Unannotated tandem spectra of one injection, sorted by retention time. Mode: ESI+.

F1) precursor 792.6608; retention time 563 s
	158.9675 ... 93
	164.0545 ... 90
	226.9527 ... 234
	265.9607 ... 106
	294.9310 ... 134
	392.8925 ... 95
	482.3124 ... 163
	483.3049 ... 144
	486.3293 ... 91
	493.2342 ... 91
	511.3546 ... 95
	533.3322 ... 93
	756.0445 ... 93
	756.4437 ... 91
	756.5307 ... 893
	757.0281 ... 999
	757.5326 ... 569
	758.0320 ... 227
	758.5456 ... 212
	789.5457 ... 119
	790.5835 ... 119
	791.0645 ... 106

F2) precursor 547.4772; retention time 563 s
	93.0675 ... 149
	107.9724 ... 108
	159.1153 ... 166
	211.8343 ... 102
	217.1258 ... 108
	259.8037 ... 102
	261.1324 ... 125
	263.1626 ... 999
	264.1649 ... 253
	265.9683 ... 125
	282.2753 ... 108
	298.3697 ... 134
	312.2956 ... 102
	335.1729 ... 102
	337.2111 ... 143
	375.2475 ... 125
	418.6743 ... 125
	544.1185 ... 119
	544.4850 ... 114
	544.7913 ... 125
	545.3372 ... 114
	545.4033 ... 99

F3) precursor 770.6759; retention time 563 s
	119.0832 ... 273
	121.1023 ... 227
	158.9655 ... 553
	173.0562 ... 213
	197.9765 ... 259
	226.9527 ... 999
	262.2531 ... 921
	264.2555 ... 245
	362.9314 ... 337
	365.1448 ... 213
	430.9274 ... 362
	485.2888 ... 493
	487.2731 ... 209
	489.2774 ... 290
	513.3311 ... 613
	514.3764 ... 230
	554.3900 ... 220
	572.5399 ... 319
	590.5518 ... 407
	744.2689 ... 248
	767.5374 ... 202
	768.1688 ... 266

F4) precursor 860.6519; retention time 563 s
	133.8258 ... 78
	196.0061 ... 83
	226.9522 ... 220
	265.9541 ... 111
	287.2376 ... 93
	301.1757 ... 80
	342.0080 ... 88
	424.1771 ... 80
	464.3283 ... 78
	509.1356 ... 78
	540.2707 ... 85
	543.4925 ... 83
	701.0170 ... 91
	792.5958 ... 999
	793.6014 ... 421
	794.6018 ... 199
	797.0533 ... 83
	845.1755 ... 85
	855.0612 ... 96
	857.6686 ... 534
	858.6719 ... 413
	860.6428 ... 144

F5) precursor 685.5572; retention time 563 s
	99.0482 ... 44
	107.9662 ... 42
	127.0717 ... 48
	129.9867 ... 49
	158.9637 ... 45
	212.9849 ... 41
	252.9740 ... 52
	265.2739 ... 41
	311.2212 ... 45
	362.9198 ... 47
	362.9539 ... 43
	375.2033 ... 58
	375.2378 ... 58
	401.2295 ... 999
	402.2334 ... 285
	403.2447 ... 85
	418.1455 ... 41
	431.2798 ... 83
	666.7794 ... 45
	667.1240 ... 92
	683.4828 ... 78

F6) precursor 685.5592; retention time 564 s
	139.0823 ... 59
	191.1754 ... 59
	235.8317 ... 65
	235.9142 ... 66
	319.1512 ... 114
	319.1930 ... 63
	361.2357 ... 114
	377.2201 ... 57
	401.1419 ... 90
	401.2298 ... 999
	401.3085 ... 75
	402.2369 ... 331
	402.9442 ... 68
	403.2397 ... 129
	407.2949 ... 64
	429.2767 ... 100
	465.8080 ... 57
	573.8962 ... 79
	627.5143 ... 59
	647.7297 ... 82
	683.4652 ... 126
	683.5379 ... 101

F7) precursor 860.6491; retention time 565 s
	104.9930 ... 191
	121.0061 ... 134
	135.0039 ... 201
	158.9618 ... 270
	189.0806 ... 134
	226.9522 ... 335
	247.0867 ... 170
	261.9333 ... 131
	349.0200 ... 131
	530.4019 ... 141
	573.4389 ... 131
	577.3837 ... 167
	742.3829 ... 136
	792.5950 ... 846
	793.5993 ... 480
	794.6038 ... 215
	795.6050 ... 127
	816.6083 ... 122
	857.6672 ... 999
	858.5934 ... 122
	858.6586 ... 657
	860.6495 ... 215

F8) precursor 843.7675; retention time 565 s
	158.9667 ... 94
	226.9498 ... 363
	265.9623 ... 156
	433.2048 ... 94
	433.3419 ... 999
	434.3457 ... 438
	435.3696 ... 112
	451.3511 ... 156
	585.3427 ... 136
	587.3459 ... 149
	664.6163 ... 145
	756.5274 ... 209
	757.5219 ... 99
	796.9470 ... 108
	808.5703 ... 94
	814.3481 ... 94
	839.6571 ... 266
	840.5638 ... 101
	840.6600 ... 324
	841.2435 ... 96
	841.5838 ... 165
	841.6678 ... 200

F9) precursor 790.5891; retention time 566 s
	115.0545 ... 59
	226.9514 ... 274
	265.9701 ... 194
	311.9307 ... 58
	355.1837 ... 63
	447.8938 ... 78
	469.9128 ... 59
	498.8940 ... 61
	540.3995 ... 64
	749.6273 ... 99
	756.5291 ... 828
	756.9398 ... 97
	757.0302 ... 999
	757.5285 ... 801
	757.6665 ... 58
	758.0363 ... 234
	758.5269 ... 87
	759.0311 ... 58
	764.8560 ... 59
	786.5480 ... 68
	787.5794 ... 130
	788.5527 ... 104

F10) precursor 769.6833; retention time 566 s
	158.9646 ... 439
	208.0194 ... 158
	226.9519 ... 999
	243.1368 ... 136
	250.9473 ... 136
	262.2519 ... 340
	310.3094 ... 136
	362.9288 ... 471
	365.0363 ... 136
	401.1095 ... 138
	430.9220 ... 183
	467.2849 ... 146
	485.2882 ... 175
	487.3036 ... 353
	513.3358 ... 160
	514.3475 ... 136
	553.3972 ... 163
	564.3742 ... 143
	702.5146 ... 143
	736.4998 ... 190
	767.0424 ... 227
	767.5551 ... 190

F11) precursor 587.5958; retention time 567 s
	158.9648 ... 656
	197.9749 ... 785
	226.1577 ... 871
	226.9478 ... 485
	246.9970 ... 642
	282.3002 ... 557
	287.1622 ... 671
	292.1779 ... 500
	301.1652 ... 599
	329.1855 ... 528
	331.2126 ... 628
	333.2029 ... 999
	334.2034 ... 942
	365.1315 ... 528
	374.8468 ... 628
	375.1819 ... 485
	376.2110 ... 485
	396.9943 ... 528
	501.7632 ... 756
	585.4293 ... 528
	585.4649 ... 514
	585.9344 ... 656

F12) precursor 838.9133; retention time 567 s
	226.9520 ... 999
	294.9418 ... 142
	362.9280 ... 695
	430.9136 ... 627
	437.1968 ... 118
	498.8986 ... 308
	566.8878 ... 440
	567.8895 ... 118
	619.5392 ... 122
	702.8688 ... 138
	737.4960 ... 140
	756.5267 ... 140
	757.0073 ... 166
	757.5031 ... 223
	758.0357 ... 142
	771.8734 ... 122
	835.4735 ... 223
	835.5653 ... 160
	836.0725 ... 210
	836.5200 ... 114
	836.6149 ... 120
	837.0864 ... 227

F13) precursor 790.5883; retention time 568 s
	191.0266 ... 72
	223.9439 ... 71
	226.9532 ... 281
	228.9544 ... 87
	265.9641 ... 138
	362.9315 ... 86
	401.9413 ... 76
	430.9239 ... 84
	498.8993 ... 94
	583.8753 ... 84
	744.5068 ... 74
	756.5333 ... 999
	756.6199 ... 90
	757.0292 ... 980
	757.5337 ... 658
	758.0300 ... 136
	759.0131 ... 89
	760.0839 ... 99
	787.5645 ... 107
	788.0590 ... 79
	788.5683 ... 123
	789.0667 ... 86

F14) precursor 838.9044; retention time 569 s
	158.9622 ... 330
	197.9790 ... 138
	226.9506 ... 999
	294.9391 ... 272
	345.1257 ... 159
	362.9290 ... 370
	363.9323 ... 127
	401.9404 ... 144
	430.9165 ... 638
	498.9006 ... 142
	566.8794 ... 387
	634.9100 ... 136
	635.8764 ... 115
	702.4593 ... 142
	702.8533 ... 188
	719.8582 ... 123
	725.5140 ... 132
	801.5834 ... 142
	827.0217 ... 125
	835.5691 ... 167
	836.0892 ... 165
	836.5767 ... 305

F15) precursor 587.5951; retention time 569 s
	175.9533 ... 580
	180.1190 ... 472
	249.1461 ... 472
	265.9614 ... 472
	283.1090 ... 526
	291.1927 ... 661
	298.9397 ... 472
	301.1777 ... 567
	333.2071 ... 999
	333.2492 ... 621
	333.3146 ... 540
	386.1806 ... 486
	429.3360 ... 635
	445.2663 ... 500
	507.5790 ... 554
	511.3673 ... 756
	522.3711 ... 594
	557.9391 ... 770
	578.1522 ... 607
	584.8945 ... 770
	585.4408 ... 459
	585.5391 ... 580

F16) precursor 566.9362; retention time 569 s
	58.0641 ... 90
	158.9636 ... 352
	184.0554 ... 80
	192.0724 ... 71
	193.0023 ... 74
	211.8340 ... 71
	216.9292 ... 73
	226.9522 ... 999
	227.9524 ... 128
	228.9742 ... 95
	281.2958 ... 79
	282.2780 ... 82
	299.3058 ... 103
	310.3172 ... 114
	324.1963 ... 79
	327.3440 ... 87
	362.9266 ... 216
	430.9225 ... 71
	449.3458 ... 68
	475.4226 ... 73
	563.5710 ... 74
	565.0449 ... 90

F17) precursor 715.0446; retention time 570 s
	115.0800 ... 396
	142.9357 ... 335
	169.0430 ... 317
	188.9408 ... 280
	197.9801 ... 317
	226.9491 ... 999
	265.9666 ... 573
	315.1904 ... 311
	342.8759 ... 365
	403.2708 ... 292
	430.9239 ... 646
	537.9197 ... 280
	591.5017 ... 274
	643.5557 ... 292
	645.5135 ... 402
	651.3926 ... 347
	667.3238 ... 311
	679.4606 ... 304
	688.8073 ... 359
	711.5417 ... 518
	712.5156 ... 426
	712.5919 ... 341

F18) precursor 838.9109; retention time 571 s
	158.9644 ... 343
	173.1472 ... 103
	226.9507 ... 999
	265.9648 ... 257
	294.9401 ... 188
	348.1128 ... 99
	362.9275 ... 641
	430.9119 ... 676
	431.9516 ... 146
	432.9193 ... 108
	437.1872 ... 101
	498.8975 ... 200
	566.8918 ... 341
	614.4597 ... 103
	634.8724 ... 220
	702.8566 ... 150
	757.0306 ... 110
	802.5823 ... 107
	818.5214 ... 103
	834.5657 ... 137
	836.6028 ... 101
	837.0871 ... 155

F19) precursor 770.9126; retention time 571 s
	138.0869 ... 89
	158.9651 ... 207
	226.9509 ... 999
	227.9583 ... 111
	262.2535 ... 215
	265.9601 ... 115
	280.2594 ... 121
	294.9392 ... 177
	362.9253 ... 657
	363.9225 ... 97
	416.4462 ... 94
	430.9124 ... 409
	485.2935 ... 100
	498.9006 ... 262
	566.8833 ... 202
	590.5431 ... 108
	634.8702 ... 97
	709.8773 ... 102
	741.9197 ... 100
	752.5876 ... 113
	769.0216 ... 91
	769.1279 ... 108

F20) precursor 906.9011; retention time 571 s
	158.9634 ... 213
	206.9877 ... 64
	226.9513 ... 999
	265.9718 ... 84
	294.9362 ... 161
	302.1349 ... 60
	362.8466 ... 57
	362.9203 ... 231
	430.9118 ... 186
	498.9102 ... 71
	566.8815 ... 75
	649.4948 ... 91
	666.4090 ... 66
	702.8551 ... 60
	757.5519 ... 59
	796.8935 ... 81
	839.5975 ... 64
	872.6121 ... 149
	873.0947 ... 84
	873.6166 ... 67
	903.7043 ... 77
	904.7322 ... 58

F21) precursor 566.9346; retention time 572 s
	79.9769 ... 140
	90.9792 ... 161
	135.0127 ... 143
	138.9482 ... 129
	158.9617 ... 634
	226.9518 ... 999
	227.9635 ... 166
	281.3017 ... 117
	282.2773 ... 248
	283.2625 ... 114
	295.0188 ... 134
	310.3079 ... 219
	311.3184 ... 140
	365.1316 ... 114
	365.1615 ... 175
	366.1434 ... 149
	463.2519 ... 140
	481.2410 ... 143
	522.0112 ... 149
	563.5984 ... 131
	564.3896 ... 120
	564.7131 ... 131

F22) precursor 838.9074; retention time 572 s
	158.9638 ... 153
	170.8159 ... 46
	184.1739 ... 54
	226.9505 ... 999
	227.9591 ... 85
	265.9590 ... 80
	294.9354 ... 85
	308.9338 ... 55
	362.9230 ... 363
	363.9325 ... 90
	430.9129 ... 398
	469.9146 ... 51
	491.3313 ... 44
	498.8981 ... 203
	566.8872 ... 98
	567.6234 ... 44
	634.8541 ... 76
	688.0238 ... 46
	757.0060 ... 84
	767.5692 ... 44
	771.0542 ... 44
	823.1766 ... 46

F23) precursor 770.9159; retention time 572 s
	129.9840 ... 87
	158.9622 ... 143
	226.9511 ... 999
	227.9562 ... 89
	228.9559 ... 75
	262.2503 ... 124
	265.9688 ... 67
	294.9381 ... 262
	313.0155 ... 58
	362.9232 ... 349
	430.9137 ... 435
	431.9203 ... 73
	498.8950 ... 230
	499.8841 ... 65
	566.8850 ... 157
	572.5360 ... 120
	591.5526 ... 113
	634.8825 ... 62
	640.4100 ... 59
	702.8674 ... 73
	752.6071 ... 67
	753.5958 ... 90

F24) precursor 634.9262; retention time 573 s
	52.0317 ... 103
	73.1066 ... 115
	97.0592 ... 86
	127.0355 ... 94
	128.9523 ... 127
	158.9619 ... 445
	160.9715 ... 84
	177.0495 ... 90
	184.8897 ... 88
	226.9509 ... 999
	252.8752 ... 92
	355.3180 ... 96
	362.9291 ... 140
	371.1928 ... 103
	379.1205 ... 98
	406.6998 ... 105
	428.9525 ... 90
	466.2144 ... 86
	603.4224 ... 113
	631.4838 ... 137
	631.9436 ... 113
	632.9438 ... 100

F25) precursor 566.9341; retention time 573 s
	74.1029 ... 119
	90.9749 ... 84
	130.1655 ... 64
	133.0398 ... 70
	158.9608 ... 575
	160.9664 ... 74
	161.1633 ... 64
	163.0038 ... 90
	168.1210 ... 86
	191.0648 ... 97
	211.2003 ... 66
	226.9517 ... 999
	227.9400 ... 60
	227.9790 ... 80
	306.8402 ... 64
	310.3172 ... 82
	355.1868 ... 78
	362.9345 ... 72
	414.0394 ... 80
	498.0807 ... 74
	563.3721 ... 78
	564.4299 ... 129

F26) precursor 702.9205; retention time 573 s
	52.9828 ... 45
	63.9411 ... 53
	103.9419 ... 44
	129.9908 ... 67
	158.9626 ... 367
	212.7696 ... 49
	226.9514 ... 999
	226.9863 ... 44
	227.9587 ... 46
	243.9494 ... 45
	252.8689 ... 69
	294.9362 ... 61
	295.1659 ... 55
	320.2018 ... 44
	362.9197 ... 95
	362.9781 ... 41
	402.2338 ... 61
	417.2625 ... 42
	430.9225 ... 63
	435.1691 ... 45
	522.8115 ... 44
	599.4738 ... 51

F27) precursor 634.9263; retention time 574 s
	78.9666 ... 70
	90.9748 ... 83
	126.9505 ... 94
	158.9654 ... 494
	180.9579 ... 87
	200.9673 ... 77
	211.1370 ... 88
	213.1006 ... 71
	226.9524 ... 999
	230.9282 ... 85
	235.0532 ... 92
	265.9678 ... 75
	278.0659 ... 85
	294.9339 ... 116
	319.1959 ... 128
	362.9206 ... 104
	375.2491 ... 73
	396.2453 ... 71
	430.9137 ... 73
	546.3649 ... 94
	565.1015 ... 71
	613.4456 ... 71

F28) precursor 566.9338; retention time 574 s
	109.0971 ... 104
	145.1720 ... 110
	156.9552 ... 95
	158.9626 ... 581
	189.0555 ... 116
	190.1261 ... 104
	210.1355 ... 77
	214.9537 ... 83
	216.9233 ... 93
	226.9509 ... 999
	227.9509 ... 104
	228.9591 ... 91
	237.0972 ... 100
	255.1002 ... 122
	257.9571 ... 77
	282.2729 ... 77
	282.2910 ... 112
	310.3169 ... 171
	311.3189 ... 93
	395.3789 ... 93
	523.3622 ... 89
	565.3947 ... 93

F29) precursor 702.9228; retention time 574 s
	90.9786 ... 110
	109.1345 ... 70
	129.9864 ... 63
	158.9647 ... 660
	159.9689 ... 145
	197.9734 ... 63
	199.2401 ... 63
	226.9510 ... 999
	227.9563 ... 155
	229.0073 ... 62
	265.9808 ... 81
	283.2696 ... 67
	294.9395 ... 127
	296.9488 ... 63
	362.9256 ... 246
	362.9760 ... 70
	365.1599 ... 61
	401.2390 ... 91
	430.9055 ... 115
	553.4015 ... 68
	668.9427 ... 60
	687.5342 ... 60

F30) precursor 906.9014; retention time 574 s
	129.9924 ... 54
	158.9633 ... 276
	160.9687 ... 46
	178.0910 ... 46
	184.8818 ... 46
	226.9514 ... 999
	265.9646 ... 90
	272.9236 ... 56
	286.9856 ... 58
	294.9401 ... 56
	301.2200 ... 45
	302.9724 ... 48
	359.2274 ... 52
	362.9269 ... 374
	430.9143 ... 155
	498.8978 ... 82
	566.9006 ... 86
	708.5015 ... 50
	872.6158 ... 62
	873.1144 ... 116
	903.6863 ... 82
	904.1160 ... 69

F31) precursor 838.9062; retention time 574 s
	158.9644 ... 132
	169.8558 ... 67
	226.9525 ... 999
	286.9833 ... 68
	294.9402 ... 233
	295.9427 ... 93
	335.2269 ... 60
	362.9244 ... 521
	362.9797 ... 75
	430.9120 ... 719
	430.9840 ... 66
	431.9144 ... 86
	432.9259 ... 73
	498.8988 ... 308
	566.8892 ... 276
	567.8879 ... 132
	634.8816 ... 102
	702.8558 ... 101
	770.8536 ... 82
	809.0775 ... 57
	828.5492 ... 59
	835.0881 ... 57

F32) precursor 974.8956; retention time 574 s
	158.9626 ... 412
	191.0623 ... 50
	226.9521 ... 999
	227.9618 ... 58
	265.9571 ... 49
	277.1713 ... 49
	294.9394 ... 90
	341.7243 ... 56
	348.9598 ... 59
	362.9281 ... 296
	430.9122 ... 301
	498.9021 ... 106
	500.9033 ... 68
	566.8893 ... 78
	634.8667 ... 63
	643.4739 ... 50
	702.9048 ... 54
	770.1331 ... 55
	835.5644 ... 56
	866.7113 ... 54
	971.7046 ... 58
	971.7535 ... 49

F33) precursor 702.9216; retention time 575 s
	85.0651 ... 53
	90.9755 ... 70
	107.0134 ... 48
	124.0499 ... 52
	142.9522 ... 63
	155.9229 ... 46
	158.9638 ... 734
	184.8844 ... 47
	226.9514 ... 999
	274.2028 ... 58
	294.9320 ... 46
	301.2163 ... 51
	362.9275 ... 116
	365.1422 ... 45
	390.1490 ... 46
	430.9193 ... 85
	632.0987 ... 45
	633.4142 ... 46
	662.6003 ... 46
	669.5698 ... 46
	680.0043 ... 46
	700.5171 ... 49

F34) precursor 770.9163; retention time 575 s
	158.9640 ... 471
	226.9513 ... 999
	262.2487 ... 104
	294.9400 ... 71
	362.9230 ... 153
	363.9227 ... 50
	430.9162 ... 99
	489.3049 ... 62
	703.8506 ... 52

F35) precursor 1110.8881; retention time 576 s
	142.9451 ... 53
	158.9636 ... 237
	172.0083 ... 53
	187.8924 ... 49
	200.9615 ... 51
	205.9678 ... 49
	226.9513 ... 999
	231.1093 ... 45
	286.9912 ... 71
	294.9388 ... 100
	333.9644 ... 46
	362.9268 ... 211
	430.9134 ... 377
	430.9618 ... 62
	431.9166 ... 62
	498.9004 ... 71
	509.2555 ... 48
	566.8837 ... 163
	634.8758 ... 64
	702.8711 ... 59
	712.9010 ... 48
	793.5966 ... 88

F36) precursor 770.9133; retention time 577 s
	158.9639 ... 555
	226.9520 ... 999
	227.9565 ... 58
	362.9236 ... 131
	430.9154 ... 138
	566.8796 ... 52

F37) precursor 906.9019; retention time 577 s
	158.9636 ... 386
	158.9879 ... 53
	226.9517 ... 999
	227.9521 ... 41
	286.9913 ... 73
	294.9403 ... 100
	362.9261 ... 293
	363.9245 ... 45
	430.9116 ... 324
	498.8995 ... 82
	566.8822 ... 46
	702.8654 ... 41
	792.6001 ... 43
	838.8540 ... 44
	873.1075 ... 73

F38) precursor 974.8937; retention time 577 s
	158.9649 ... 202
	226.9522 ... 999
	227.9545 ... 46
	286.9867 ... 58
	294.9401 ... 55
	362.9244 ... 311
	367.1094 ... 45
	430.9135 ... 520
	431.9166 ... 41
	498.9073 ... 170
	566.8915 ... 92
	567.8910 ... 45
	634.8818 ... 50
	634.8984 ... 45
	770.8454 ... 54
	838.9819 ... 45
	971.7018 ... 45

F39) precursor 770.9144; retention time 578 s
	90.9759 ... 41
	158.9653 ... 357
	226.9520 ... 999
	294.9394 ... 80
	362.9271 ... 208
	430.9119 ... 154
	498.8962 ... 43

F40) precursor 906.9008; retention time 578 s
	90.9768 ... 45
	158.9647 ... 324
	226.9514 ... 999
	227.9584 ... 127
	286.9887 ... 63
	294.9397 ... 152
	362.9273 ... 277
	430.9124 ... 341
	498.8992 ... 135
	566.8817 ... 66

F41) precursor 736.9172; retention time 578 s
	158.9640 ... 252
	226.9511 ... 999
	227.9511 ... 77
	228.9487 ... 64
	265.9607 ... 84
	294.9384 ... 74
	362.9260 ... 292
	363.9279 ... 56
	430.9169 ... 349
	431.9166 ... 71
	498.8941 ... 144
	566.8865 ... 156
	634.8743 ... 94
	702.8668 ... 118

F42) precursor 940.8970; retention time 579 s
	158.9644 ... 168
	226.8789 ... 74
	226.9514 ... 999
	227.9521 ... 126
	294.9438 ... 78
	362.8855 ... 80
	362.9254 ... 528
	430.9129 ... 418
	447.1107 ... 80
	461.8632 ... 75
	466.2454 ... 78
	498.9003 ... 185
	566.8920 ... 450
	567.8781 ... 88
	596.5671 ... 74
	634.8742 ... 241
	702.8655 ... 176
	770.8466 ... 141
	771.8416 ... 93
	805.5076 ... 79
	838.8363 ... 166
	906.8348 ... 204

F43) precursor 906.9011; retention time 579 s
	158.9661 ... 190
	226.9520 ... 999
	227.9534 ... 41
	294.9371 ... 129
	362.9274 ... 704
	363.9331 ... 77
	364.9387 ... 57
	430.9148 ... 782
	431.9177 ... 47
	498.9014 ... 380
	499.9008 ... 63
	500.9032 ... 42
	566.8916 ... 237
	568.8879 ... 72
	634.8757 ... 310
	645.4787 ... 40
	702.8646 ... 244
	703.8570 ... 52
	770.8521 ... 138
	771.8652 ... 42
	796.7663 ... 55
	838.8392 ... 100

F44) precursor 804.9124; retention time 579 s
	110.9620 ... 55
	158.9647 ... 220
	226.9523 ... 999
	228.9487 ... 60
	265.9682 ... 74
	294.9385 ... 88
	362.9234 ... 372
	363.9200 ... 77
	430.9116 ... 457
	430.9753 ... 58
	469.9626 ... 58
	498.9068 ... 197
	500.9260 ... 71
	566.8902 ... 115
	605.9065 ... 53
	637.8574 ... 52
	702.8571 ... 149
	764.3943 ... 59
	770.8513 ... 132
	802.0570 ... 59
	802.5206 ... 80
	802.5779 ... 56

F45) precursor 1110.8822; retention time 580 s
	62.9165 ... 64
	158.9637 ... 245
	171.0996 ... 64
	196.1897 ... 64
	208.0051 ... 73
	226.9516 ... 999
	265.9551 ... 85
	294.9384 ... 151
	362.9271 ... 649
	364.9288 ... 93
	430.9120 ... 479
	432.9272 ... 70
	437.1977 ... 82
	498.9002 ... 166
	566.8829 ... 133
	611.2466 ... 74
	634.8784 ... 188
	636.9035 ... 65
	702.8726 ... 73
	774.9147 ... 70
	838.8455 ... 126
	1076.8096 ... 120

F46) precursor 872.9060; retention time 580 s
	158.9678 ... 355
	193.8155 ... 127
	226.9517 ... 999
	228.9548 ... 144
	239.7411 ... 132
	256.8471 ... 137
	265.9543 ... 170
	294.9331 ... 263
	362.9272 ... 465
	430.9128 ... 597
	469.9238 ... 134
	498.8870 ... 168
	498.9175 ... 192
	566.8843 ... 168
	592.7505 ... 137
	634.8602 ... 244
	635.8751 ... 237
	648.7921 ... 129
	740.9523 ... 134
	770.8511 ... 144
	838.8221 ... 153
	869.5024 ... 163

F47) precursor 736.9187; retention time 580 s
	153.1053 ... 75
	158.9628 ... 249
	226.9518 ... 999
	228.9563 ... 86
	271.8998 ... 77
	277.0458 ... 89
	295.9527 ... 117
	362.9273 ... 504
	363.9222 ... 105
	392.9316 ... 78
	425.8830 ... 74
	430.9130 ... 332
	431.9127 ... 83
	469.9292 ... 80
	498.9013 ... 301
	566.8867 ... 223
	567.8898 ... 88
	598.4383 ... 78
	634.8687 ... 106
	699.8797 ... 78
	702.8534 ... 165
	734.4837 ... 92

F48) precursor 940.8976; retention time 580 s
	158.9729 ... 172
	226.9520 ... 999
	294.9440 ... 114
	351.0845 ... 118
	362.9228 ... 345
	363.9375 ... 93
	423.0717 ... 101
	430.9123 ... 355
	469.9226 ... 124
	498.9059 ... 156
	510.8507 ... 86
	566.8864 ... 143
	634.8719 ... 101
	673.8962 ... 92
	702.8677 ... 137
	770.8527 ... 97
	796.8618 ... 90
	817.3462 ... 107
	838.8413 ... 221
	905.4642 ... 99
	909.0221 ... 88
	937.6899 ... 95

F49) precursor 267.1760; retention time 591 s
	91.0526 ... 327
	100.9651 ... 319
	107.0465 ... 353
	125.0543 ... 378
	126.9460 ... 310
	135.9527 ... 327
	141.9745 ... 411
	155.9529 ... 571
	170.9955 ... 302
	180.9473 ... 353
	198.8655 ... 336
	201.8620 ... 302
	208.9439 ... 445
	209.1135 ... 302
	225.8944 ... 386
	234.9100 ... 310
	236.8983 ... 353
	237.1371 ... 361
	246.8812 ... 428
	249.1490 ... 999
	251.1551 ... 378
	265.1439 ... 437

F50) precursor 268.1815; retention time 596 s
	77.8975 ... 476
	91.0506 ... 557
	98.9649 ... 465
	112.9712 ... 546
	129.0766 ... 557
	142.9689 ... 488
	151.0452 ... 546
	151.9826 ... 581
	157.0398 ... 476
	170.9277 ... 465
	181.0220 ... 500
	211.0329 ... 790
	212.8625 ... 465
	214.0333 ... 662
	223.8932 ... 604
	224.9895 ... 488
	225.0193 ... 465
	228.8808 ... 465
	236.1794 ... 500
	241.2549 ... 523
	249.1521 ... 999
	257.9219 ... 592

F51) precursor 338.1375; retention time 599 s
	73.0300 ... 757
	105.0313 ... 666
	115.0691 ... 681
	126.9861 ... 605
	162.9681 ... 802
	174.8837 ... 817
	175.8158 ... 575
	176.0427 ... 560
	181.9594 ... 666
	212.1086 ... 666
	216.8497 ... 590
	224.1429 ... 605
	230.8613 ... 832
	233.9109 ... 651
	248.8373 ... 590
	249.0381 ... 787
	250.8616 ... 863
	255.1061 ... 696
	256.9165 ... 999
	274.1169 ... 575
	293.0377 ... 636
	293.2011 ... 605

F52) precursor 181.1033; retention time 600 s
	56.9856 ... 93
	62.0503 ... 78
	95.9685 ... 103
	96.9847 ... 95
	97.9428 ... 99
	97.9688 ... 999
	100.9314 ... 147
	101.9505 ... 91
	105.0300 ... 89
	112.9861 ... 99
	113.9414 ... 80
	113.9637 ... 101
	114.9335 ... 109
	118.9452 ... 151
	125.0775 ... 89
	127.9673 ... 105
	140.9455 ... 97
	141.9080 ... 95
	141.9561 ... 157
	147.0733 ... 93
	151.0329 ... 89
	173.0531 ... 91

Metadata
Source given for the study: LapTop
MS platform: maXis
Study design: 47 runs from 96-well plate positions, measured on a maXis instrument.
Study: LapTop v2
Accession: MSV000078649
